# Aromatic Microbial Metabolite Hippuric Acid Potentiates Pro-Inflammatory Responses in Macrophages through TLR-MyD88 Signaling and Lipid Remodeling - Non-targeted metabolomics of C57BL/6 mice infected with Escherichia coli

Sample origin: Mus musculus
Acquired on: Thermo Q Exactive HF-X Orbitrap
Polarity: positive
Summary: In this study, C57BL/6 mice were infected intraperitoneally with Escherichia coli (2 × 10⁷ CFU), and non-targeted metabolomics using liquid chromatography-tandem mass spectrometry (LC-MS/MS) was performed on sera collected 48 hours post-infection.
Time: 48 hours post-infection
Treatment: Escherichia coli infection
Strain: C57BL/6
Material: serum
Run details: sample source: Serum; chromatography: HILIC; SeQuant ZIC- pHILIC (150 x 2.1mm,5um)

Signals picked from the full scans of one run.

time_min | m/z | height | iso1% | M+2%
6.63 | 162.1128 | 4.0e5 | - | -
6.63 | 342.2029 | 3.4e5 | - | -
6.63 | 235.0809 | 2.8e5 | - | -
6.64 | 316.1759 | 1.9e6 | 17 | -
6.64 | 130.0615 | 1.4e6 | - | -
6.64 | 177.0550 | 1.1e6 | - | -
6.64 | 222.1258 | 6.1e5 | - | -
6.64 | 111.0669 | 5.2e5 | - | -
6.64 | 520.3405 | 3.8e5 | - | -
6.64 | 146.0815 | 3.6e5 | - | -
6.64 | 156.0678 | 3.4e5 | - | -
6.66 | 157.0976 | 3.1e5 | - | -
6.68 | 109.0637 | 2.2e6 | - | -
6.68 | 206.1028 | 8.1e5 | - | -
6.68 | 107.0657 | 5.2e5 | - | -
6.68 | 155.0755 | 4.2e5 | - | -
6.70 | 224.1133 | 3.1e6 | 8 | -
6.70 | 172.1336 | 2.2e6 | 12 | -
6.70 | 59.0607 | 2.0e6 | - | -
6.70 | 573.3153 | 1.2e6 | 27 | -
6.70 | 102.0553 | 1.0e6 | - | -
6.70 | 201.0528 | 7.6e5 | - | -
6.70 | 286.1150 | 6.0e5 | - | -
6.70 | 287.1614 | 3.1e5 | - | -
6.70 | 367.1605 | 2.9e5 | - | -
6.72 | 139.0506 | 5.4e6 | 8 | -
6.72 | 104.0532 | 3.7e6 | 5 | 5
6.72 | 155.0692 | 2.2e6 | - | -
6.72 | 151.0582 | 6.7e5 | - | -
6.72 | 87.0266 | 5.0e5 | - | -
6.72 | 151.0560 | 3.7e5 | - | -
6.72 | 91.0400 | 3.5e5 | - | -
6.74 | 119.0165 | 4.7e6 | - | -
6.74 | 158.0683 | 2.4e6 | - | -
6.74 | 56.0499 | 3.4e5 | - | -
6.74 | 229.1440 | 3.1e5 | - | -
6.76 | 138.0490 | 6.8e6 | - | -
6.76 | 150.0625 | 6.2e5 | - | -
6.78 | 121.0723 | 2.6e6 | - | -
6.78 | 423.1835 | 4.4e5 | - | -
6.78 | 157.0719 | 4.1e5 | - | -
6.78 | 238.0939 | 3.9e5 | - | -
6.78 | 220.1184 | 3.9e5 | - | -
6.78 | 158.0816 | 3.6e5 | - | -
6.78 | 330.1367 | 3.0e5 | - | -
6.78 | 140.0447 | 2.9e5 | - | -
6.79 | 315.1589 | 1.2e6 | - | -
6.79 | 361.1466 | 5.7e5 | - | -
6.81 | 261.1450 | 6.9e6 | - | -
6.81 | 119.0165 | 6.0e6 | 5 | 4
6.81 | 141.1138 | 5.8e6 | - | -
6.81 | 324.1229 | 4.3e5 | - | -
6.81 | 362.2180 | 3.9e5 | - | -
6.83 | 188.1286 | 4.2e6 | 11 | -
6.83 | 304.2487 | 6.9e5 | - | -
6.85 | 151.0969 | 4.9e6 | - | -
6.85 | 136.0431 | 2.8e6 | - | -
6.85 | 88.0396 | 1.6e6 | - | -
6.85 | 197.0538 | 1.3e6 | - | -
6.85 | 278.1352 | 1.0e6 | - | -
6.85 | 104.0789 | 8.5e5 | - | -
6.85 | 155.0108 | 7.7e5 | - | -
6.85 | 360.2022 | 7.0e5 | - | -
6.85 | 455.1813 | 4.9e5 | - | -
6.85 | 245.1613 | 3.5e5 | - | -
6.85 | 191.0821 | 3.0e5 | - | -
6.87 | 105.0680 | 1.0e6 | - | -
6.87 | 144.0659 | 8.9e5 | - | -
6.87 | 131.0455 | 7.9e5 | - | -
6.87 | 126.0553 | 7.5e5 | - | -
6.87 | 104.0737 | 7.5e5 | - | -
6.87 | 104.0742 | 7.0e5 | - | -
6.87 | 116.0345 | 5.3e5 | - | -
6.87 | 87.0556 | 5.2e5 | - | -
6.87 | 232.1184 | 4.7e5 | - | -
6.87 | 98.0239 | 4.4e5 | - | -
6.87 | 60.0447 | 3.0e5 | - | -
6.89 | 190.0827 | 1.4e6 | - | -
6.89 | 173.0561 | 3.3e5 | - | -
6.89 | 325.1610 | 3.1e5 | - | -
6.89 | 472.2331 | 3.0e5 | - | -
6.91 | 58.0655 | 2.7e6 | - | -
6.91 | 181.0864 | 8.2e5 | - | -
6.91 | 283.1269 | 8.1e5 | - | -
6.91 | 275.1242 | 7.7e5 | - | -
6.91 | 198.1130 | 3.4e5 | - | -
6.93 | 244.0933 | 6.7e6 | 12 | -
6.93 | 216.1235 | 7.9e5 | - | -
6.93 | 257.1136 | 5.9e5 | - | -
6.93 | 338.3421 | 4.8e5 | - | -
6.93 | 314.1603 | 4.4e5 | - | -
6.94 | 304.1759 | 1.2e6 | - | -
6.94 | 266.1026 | 3.3e5 | - | -
6.94 | 125.0713 | 3.1e5 | - | -
6.96 | 239.1395 | 5.6e6 | 14 | -
6.96 | 58.0655 | 2.2e6 | - | -
6.96 | 222.0978 | 1.6e6 | - | -
6.96 | 153.0663 | 1.6e6 | - | -
6.96 | 186.0766 | 1.4e6 | - | -
6.96 | 202.1807 | 1.1e6 | - | -
